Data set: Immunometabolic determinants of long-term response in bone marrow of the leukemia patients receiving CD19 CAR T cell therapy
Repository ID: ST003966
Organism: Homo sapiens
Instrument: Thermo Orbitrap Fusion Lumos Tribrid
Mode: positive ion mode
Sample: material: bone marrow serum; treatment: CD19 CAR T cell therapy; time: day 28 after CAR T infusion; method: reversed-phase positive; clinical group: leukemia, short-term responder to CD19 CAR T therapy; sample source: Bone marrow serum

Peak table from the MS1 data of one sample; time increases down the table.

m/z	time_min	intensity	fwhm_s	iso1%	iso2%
491.3708	11.26	5.7e6	6	27	-
433.3676	11.26	3.3e6	4	41	-
526.3070	11.26	3.2e6	2	-	-
598.3646	11.26	2.8e6	2	-	-
415.3572	11.26	2.2e6	3	-	-
541.4464	11.26	1.7e6	3	-	-
798.8091	11.26	1.6e6	7	-	-
758.3713	11.26	1.5e6	3	-	-
751.2794	11.26	1.5e6	5	-	-
739.3159	11.26	1.5e6	2	-	-
832.5811	11.26	1.4e6	49	-	-
835.5817	11.26	1.3e6	3	-	-
565.3711	11.26	1.3e6	3	-	-
281.2475	11.26	1.1e6	3	-	-
820.5716	11.26	1.0e6	7	-	-
793.5563	11.26	9.2e5	6	-	-
701.0921	11.26	7.6e5	5	-	-
751.5287	11.27	1.2e6	7	-	-
284.9110	11.27	1.0e6	11	-	-
334.9121	11.27	9.6e5	14	-	-
806.7593	11.27	9.3e5	6	-	-
195.1380	11.27	7.7e5	22	-	-
193.1223	11.27	7.1e5	25	-	-
788.9493	11.28	1.4e6	7	-	-
768.7369	11.28	1.4e6	7	-	-
824.5747	11.28	1.2e6	19	-	-
692.4870	11.28	1.0e6	9	-	-
831.5737	11.28	1.0e6	11	-	-
797.5542	11.28	9.1e5	5	-	-
762.2860	11.28	9.0e5	5	-	-
788.0522	11.28	8.8e5	3	-	-
710.2982	11.28	8.1e5	3	-	-
750.7240	11.29	1.0e6	6	-	-
730.5093	11.31	1.7e6	9	-	-
228.1959	11.31	1.6e6	6	-	-
244.1909	11.31	1.2e6	3	-	-
797.7547	11.31	1.1e6	6	-	-
768.3342	11.31	1.0e6	15	-	-
788.7492	11.31	1.0e6	9	-	-
777.0466	11.32	8.8e5	5	-	-
768.5355	11.32	7.9e5	3	-	-
738.5125	11.33	8.7e5	13	-	-
760.5228	11.33	7.0e5	4	-	-
112.5196	11.34	1.3e6	8	-	-
537.4130	11.34	1.1e6	2	-	-
730.3114	11.34	8.9e5	12	-	-
459.2660	11.35	2.6e6	2	44	-
504.3197	11.35	1.9e6	5	-	-
118.0651	11.35	1.5e6	61	-	-
751.1262	11.35	1.2e6	4	-	-
704.1930	11.35	1.2e6	2	-	-
501.3941	11.35	1.2e6	3	-	-
304.1758	11.35	1.1e6	32	-	-
111.0804	11.35	1.1e6	18	-	-
748.5207	11.35	1.0e6	6	-	-
612.4471	11.35	9.8e5	3	-	-
750.9262	11.35	9.6e5	6	-	-
526.3053	11.35	9.5e5	3	-	-
981.6765	11.35	8.8e5	5	-	-
750.5224	11.35	8.5e5	8	-	-
780.1441	11.35	8.1e5	7	-	-
809.3618	11.35	8.1e5	10	-	-
493.3893	11.35	8.1e5	3	-	-
403.3571	11.35	7.9e5	7	-	-
724.0048	11.35	7.9e5	7	-	-
435.3466	11.35	7.7e5	7	-	-
522.3272	11.35	7.6e5	4	-	-
747.7219	11.35	7.1e5	5	-	-
491.3709	11.36	5.3e6	3	34	-
575.4670	11.36	4.4e6	4	43	-
346.2224	11.36	4.0e6	31	23	-
395.2204	11.36	3.9e6	4	24	42
593.4777	11.36	3.3e6	5	36	-
178.2869	11.36	2.2e6	3	-	-
519.4038	11.36	2.1e6	3	-	-
388.2331	11.36	2.1e6	13	-	-
557.4567	11.36	1.9e6	4	-	-
290.1602	11.36	1.9e6	27	-	-
281.2474	11.36	1.8e6	2	-	-
416.2645	11.36	1.7e6	25	-	-
374.2174	11.36	1.7e6	31	-	-
589.4443	11.36	1.7e6	3	-	-
323.1469	11.36	1.6e6	17	-	-
142.9911	11.36	1.5e6	78	-	-
475.3769	11.36	1.4e6	4	-	-
534.3273	11.36	1.3e6	5	-	-
541.3866	11.36	1.3e6	3	-	-
490.3015	11.36	1.2e6	14	-	-
733.5141	11.36	1.2e6	19	-	-
311.1472	11.36	1.1e6	9	-	-
101.0114	11.36	1.1e6	10	-	-
409.2202	11.36	1.1e6	5	-	-
446.3114	11.36	1.1e6	20	-	-
400.2330	11.36	1.1e6	21	-	-
817.9685	11.36	1.1e6	4	-	-
474.2696	11.36	1.1e6	23	-	-
145.9544	11.36	1.1e6	46	-	-
344.2432	11.36	1.1e6	28	-	-
449.3623	11.36	1.0e6	5	-	-
325.1629	11.36	9.9e5	13	-	-
364.0562	11.36	9.7e5	50	-	-
119.0855	11.36	9.6e5	31	-	-
650.3972	11.36	9.5e5	5	-	-
416.2284	11.36	9.4e5	21	-	-
346.1860	11.36	9.4e5	18	-	-
365.1938	11.36	9.0e5	20	-	-
826.9728	11.36	8.7e5	6	-	-
586.5041	11.36	8.5e5	2	-	-
436.2542	11.36	8.5e5	28	-	-
771.1372	11.36	8.4e5	6	-	-
532.3123	11.36	8.3e5	13	-	-
279.1205	11.36	8.1e5	2	-	-
414.2490	11.36	8.0e5	12	-	-
506.3324	11.36	8.0e5	23	-	-
281.1364	11.36	7.7e5	6	-	-
787.5481	11.36	7.6e5	13	-	-
400.2694	11.36	7.6e5	20	-	-
309.1684	11.36	7.3e5	3	-	-
505.2819	11.36	7.3e5	6	-	-
133.1012	11.36	7.3e5	24	-	-
506.2782	11.36	7.0e5	3	-	-
306.1914	11.36	7.0e5	8	-	-
540.4633	11.36	7.0e5	8	-	-
332.2069	11.37	3.1e6	26	-	-
610.5041	11.37	2.6e6	5	37	-
353.1572	11.37	2.5e6	8	-	-
558.4726	11.37	2.5e6	4	42	-
278.1387	11.37	2.2e6	31	-	-
374.2538	11.37	1.9e6	31	-	-
402.2489	11.37	1.8e6	31	-	-
439.2306	11.37	1.8e6	3	-	-
460.2908	11.37	1.7e6	25	-	-
418.2802	11.37	1.7e6	28	-	-
464.2849	11.37	1.6e6	24	37	-
448.2542	11.37	1.6e6	15	-	-
295.1155	11.37	1.5e6	10	-	-
300.1809	11.37	1.5e6	31	-	-
392.2282	11.37	1.4e6	16	-	-
411.1993	11.37	1.4e6	4	-	-
721.5052	11.37	1.4e6	11	-	-
638.5357	11.37	1.3e6	8	-	-
758.3706	11.37	1.2e6	12	-	-
395.2048	11.37	1.2e6	13	-	-
818.1672	11.37	1.1e6	8	-	-
434.2387	11.37	1.1e6	5	-	-
864.5993	11.37	1.0e6	7	-	-
516.3169	11.37	1.0e6	24	-	-
392.2646	11.37	9.6e5	31	-	-
406.2804	11.37	9.4e5	17	-	-
780.3442	11.37	9.0e5	10	-	-
495.2569	11.37	8.8e5	3	-	-
766.5375	11.37	8.8e5	31	-	-
504.2806	11.37	8.6e5	5	-	-
341.1577	11.37	8.4e5	11	-	-
794.5547	11.37	8.4e5	4	-	-
502.3380	11.37	8.3e5	20	-	-
450.2699	11.37	8.2e5	34	-	-
469.2409	11.37	7.9e5	14	-	-
386.2173	11.37	7.8e5	25	-	-
467.2619	11.37	7.8e5	10	-	-
391.2519	11.37	7.6e5	15	-	-
742.1202	11.37	7.2e5	10	-	-
222.1491	11.37	6.9e5	6	-	-
178.2899	11.38	4.0e6	3	-	-
381.1885	11.38	2.0e6	4	-	-
446.2750	11.38	2.0e6	29	-	-
404.2281	11.38	1.6e6	16	-	-
316.1757	11.38	1.5e6	24	-	-
430.2801	11.38	1.2e6	32	-	-
309.1311	11.38	1.2e6	8	-	-
779.9435	11.38	1.2e6	6	-	-
390.2124	11.38	1.0e6	32	-	-
497.2723	11.38	1.0e6	15	-	-
740.5225	11.38	1.0e6	7	-	-
788.5481	11.38	1.0e6	11	53	-
386.2539	11.38	9.3e5	25	-	-
467.2251	11.38	9.0e5	8	-	-
649.3976	11.38	8.5e5	3	-	-
362.2537	11.38	8.4e5	19	-	-
478.2647	11.38	8.1e5	6	-	-
425.2523	11.38	8.0e5	4	-	-
379.1729	11.38	7.9e5	22	-	-
446.2386	11.38	7.7e5	11	-	-
439.1940	11.38	7.1e5	14	-	-
813.3203	11.38	7.0e5	7	-	-
432.2230	11.38	6.9e5	7	-	-
754.5358	11.39	9.2e5	7	-	-
217.1048	11.39	1.5e6	16	-	-
838.8367	11.39	9.7e5	3	-	-
838.5826	11.40	1.1e6	12	-	-
288.1808	11.40	1.0e6	25	-	-
460.2540	11.41	8.2e5	18	-	-
809.7680	11.41	7.6e5	8	-	-
455.3345	11.42	5.4e6	3	29	-
406.2438	11.42	2.1e6	32	-	-
344.2068	11.42	1.9e6	24	-	-
476.2856	11.42	1.8e6	21	-	-
378.2123	11.42	1.4e6	32	-	-
535.3973	11.42	1.4e6	4	-	-
338.3419	11.42	1.4e6	4	-	-
294.1337	11.42	9.9e5	45	-	-
406.3295	11.42	9.8e5	2	-	-
512.2858	11.42	9.3e5	25	-	-
355.1734	11.42	8.8e5	12	-	-
772.5321	11.42	8.7e5	8	-	-
114.0913	11.42	8.4e5	31	-	-
506.2962	11.42	8.3e5	30	-	-
481.2413	11.42	8.1e5	19	-	-
511.2516	11.42	8.0e5	10	-	-
369.1521	11.42	7.9e5	5	-	-
428.2647	11.42	6.9e5	9	-	-
318.1913	11.43	4.9e6	30	-	-
376.2330	11.43	3.9e6	24	21	-
473.2817	11.43	3.7e6	3	30	-
434.2750	11.43	2.1e6	15	-	-
518.3373	11.43	2.1e6	3	-	-
448.2907	11.43	1.7e6	31	-	-
762.3331	11.43	1.7e6	4	-	-
367.1729	11.43	1.6e6	8	-	-
314.1964	11.43	1.6e6	29	-	-
731.5016	11.43	1.5e6	4	59	-
339.1415	11.43	1.4e6	7	-	-
762.5316	11.43	1.3e6	9	-	-
462.2700	11.43	1.2e6	19	-	-
478.3011	11.43	1.2e6	44	-	-
320.2070	11.43	1.2e6	12	-	-
474.3062	11.43	1.1e6	20	-	-
423.1994	11.43	1.1e6	9	-	-
325.2010	11.43	9.5e5	33	-	-
437.2148	11.43	9.1e5	17	-	-
365.1572	11.43	8.8e5	7	-	-
332.1705	11.43	8.7e5	25	-	-
408.2594	11.43	8.6e5	20	-	-
350.2173	11.43	8.4e5	31	-	-
640.5502	11.43	8.3e5	6	-	-
339.1794	11.43	7.8e5	21	-	-
465.2462	11.43	7.8e5	7	-	-
352.2329	11.43	7.4e5	11	-	-
431.3516	11.43	7.4e5	7	-	-
380.1679	11.43	7.3e5	5	-	-
407.2044	11.43	7.3e5	4	-	-
136.0215	11.43	7.1e5	40	-	-
762.7345	11.43	7.0e5	12	-	-
453.2464	11.43	6.9e5	12	-	-
380.2094	11.44	4.6e6	4	20	40
617.4741	11.44	4.0e6	4	27	-
577.4823	11.44	3.6e6	7	41	-
362.2175	11.44	3.3e6	31	-	-
360.2382	11.44	3.2e6	24	-	-
302.1965	11.44	2.6e6	31	-	-
804.5519	11.44	2.4e6	21	-	-
420.2595	11.44	2.4e6	31	-	-
679.4397	11.44	2.3e6	2	-	-
397.1836	11.44	1.6e6	4	-	-
462.3064	11.44	1.5e6	24	-	-
358.2225	11.44	1.5e6	32	-	-
364.2331	11.44	1.3e6	21	-	-
432.2957	11.44	1.3e6	32	-	-
545.4181	11.44	1.2e6	8	-	-
613.4445	11.44	1.1e6	9	-	-
372.2381	11.44	1.1e6	32	-	-
455.2256	11.44	9.9e5	12	-	-
383.1678	11.44	9.1e5	12	-	-
444.2595	11.44	9.1e5	31	-	-
453.2098	11.44	9.0e5	8	-	-
483.2565	11.44	8.3e5	7	-	-
402.2126	11.44	8.3e5	21	-	-
505.4247	11.44	8.2e5	8	-	-
423.2362	11.44	7.9e5	18	-	-
350.3265	11.44	7.7e5	10	-	-
504.2808	11.44	7.6e5	13	-	-
486.3059	11.44	7.4e5	8	-	-
484.4361	11.44	7.2e5	9	-	-
404.2645	11.45	3.6e6	27	27	-
390.2488	11.45	3.3e6	30	-	-
517.3869	11.45	2.5e6	3	-	-
482.3243	11.45	2.2e6	13	37	-
418.2439	11.45	2.1e6	31	-	-
432.2593	11.45	2.0e6	23	-	-
360.2018	11.45	1.7e6	17	-	-
348.2017	11.45	1.6e6	32	-	-
330.2276	11.45	1.6e6	32	-	-
334.2226	11.45	1.4e6	27	-	-
337.1627	11.45	1.3e6	9	-	-
477.3938	11.45	1.2e6	4	-	-
425.2151	11.45	1.2e6	13	-	-
383.2050	11.45	1.1e6	8	-	-
458.2751	11.45	1.1e6	25	-	-
520.3121	11.45	1.1e6	24	-	-
999.2892	11.45	1.1e6	19	-	-
430.2438	11.45	1.0e6	25	-	-
633.4706	11.45	9.5e5	13	-	-
674.4829	11.45	9.3e5	3	-	-
409.1836	11.45	9.1e5	7	-	-
399.1996	11.45	8.7e5	6	-	-
353.1941	11.45	8.3e5	3	-	-
612.5193	11.45	8.0e5	7	-	-
285.0945	11.45	7.9e5	36	-	-
333.2100	11.45	7.1e5	6	-	-
495.4047	11.46	1.5e6	6	-	-
330.1913	11.46	1.2e6	19	-	-
378.2488	11.46	1.0e6	13	-	-
342.2274	11.46	8.6e5	15	-	-
518.2962	11.46	7.7e5	57	-	-
376.1967	11.46	7.4e5	8	-	-
492.3171	11.46	6.9e5	18	-	-
115.0753	11.47	8.3e5	34	-	-
768.3366	11.47	7.7e5	3	-	-
782.7465	11.48	1.4e6	3	-	-
771.5392	11.48	9.0e5	10	-	-
800.3568	11.48	8.6e5	5	-	-
502.3015	11.48	7.6e5	29	-	-
316.2120	11.49	1.3e6	25	-	-
472.2905	11.49	1.0e6	17	-	-
402.2852	11.49	9.5e5	14	-	-
445.1777	11.49	9.4e5	47	-	-
742.1195	11.49	9.0e5	7	-	-
741.9195	11.49	8.1e5	5	-	-
1001.2876	11.49	7.0e5	15	-	-
771.1389	11.50	7.6e5	8	-	-
733.1147	11.51	9.6e5	9	-	-
468.4412	11.51	2.5e6	4	-	-
800.5575	11.51	2.1e6	4	-	-
853.5968	11.51	1.2e6	4	-	-
817.0741	11.51	1.0e6	7	-	-
328.2120	11.51	9.8e5	30	-	-
791.7528	11.51	9.3e5	8	-	-
573.4514	11.51	8.9e5	4	-	-
760.5281	11.51	8.5e5	8	-	-
782.9474	11.51	7.1e5	5	-	-
732.7703	11.51	7.0e5	3	-	-
249.1479	11.52	3.7e6	3	-	-
523.4357	11.52	2.5e6	3	33	-
341.3051	11.52	2.0e6	3	-	-
423.3838	11.52	1.8e6	3	-	-
1000.2877	11.52	1.2e6	13	-	-
595.4337	11.52	1.0e6	4	-	-
440.4103	11.52	7.0e5	2	-	-
541.3869	11.52	7.0e5	3	-	-
111.0916	11.53	2.5e6	4	-	-
405.3729	11.53	1.4e6	5	-	-
998.2887	11.53	1.2e6	17	-	-
791.5532	11.53	1.2e6	6	-	-
597.4490	11.53	1.0e6	3	-	-
387.2755	11.53	9.9e5	2	-	-
841.3837	11.53	7.3e5	6	-	-
774.3425	11.53	7.3e5	4	-	-
728.5062	11.53	7.0e5	6	-	-
823.5712	11.54	1.2e6	6	-	-
803.5625	11.54	7.9e5	7	-	-
715.5046	11.54	7.7e5	7	-	-
141.9833	11.55	5.7e6	4	-	-
178.2868	11.55	2.3e6	2	-	-
743.7769	11.55	9.3e5	5	-	-
812.1662	11.55	8.8e5	7	-	-
774.1428	11.56	9.7e5	6	-	-
686.4849	11.56	9.1e5	9	-	-
771.3396	11.56	8.8e5	9	-	-
767.5351	11.56	8.6e5	4	-	-
765.1365	11.56	7.8e5	5	-	-
753.5266	11.57	1.3e6	10	-	-
773.9415	11.57	1.2e6	7	-	-
674.4828	11.57	1.2e6	3	-	-
765.5378	11.57	1.1e6	7	-	-
744.7234	11.57	1.1e6	5	-	-
721.1708	11.57	7.3e5	5	-	-
735.9176	11.57	7.2e5	5	-	-
607.2530	11.58	2.8e6	3	32	-
1169.5328	11.58	2.2e6	3	74	38
610.1846	11.58	1.6e6	5	50	39
284.1155	11.58	1.2e6	2	-	-
683.2166	11.58	1.1e6	3	-	-
715.9049	11.58	8.2e5	4	-	-
806.0667	11.58	7.5e5	5	-	-
629.2355	11.58	7.2e5	2	-	-
581.2400	11.59	3.6e6	3	55	-
642.1894	11.59	2.3e6	4	58	-
283.1078	11.59	2.2e6	3	-	-
285.1237	11.59	1.3e6	2	-	-
603.2221	11.59	1.1e6	2	-	-
641.1904	11.59	9.2e5	5	-	-
769.5464	11.59	8.1e5	9	-	-
281.2475	11.60	8.5e5	4	-	-
754.5360	11.61	1.0e6	14	-	-
747.5899	11.61	8.6e5	4	-	-
299.2584	11.61	8.2e5	3	-	-
495.2568	11.61	7.7e5	7	-	-
587.4288	11.62	1.5e6	2	-	-
788.5513	11.62	9.5e5	5	-	-
249.1479	11.63	5.2e6	5	-	-
249.6472	11.63	4.4e6	4	-	-
175.9546	11.63	8.8e5	5	-	-
810.5982	11.63	7.4e5	5	-	-
545.4183	11.63	7.2e5	6	-	-
467.2254	11.63	7.0e5	9	-	-
739.6061	11.64	2.9e6	3	54	-
250.1456	11.64	2.3e6	5	-	-
746.0841	11.64	1.9e6	3	83	-
774.5410	11.64	1.1e6	16	-	-
190.0009	11.64	9.9e5	3	-	-
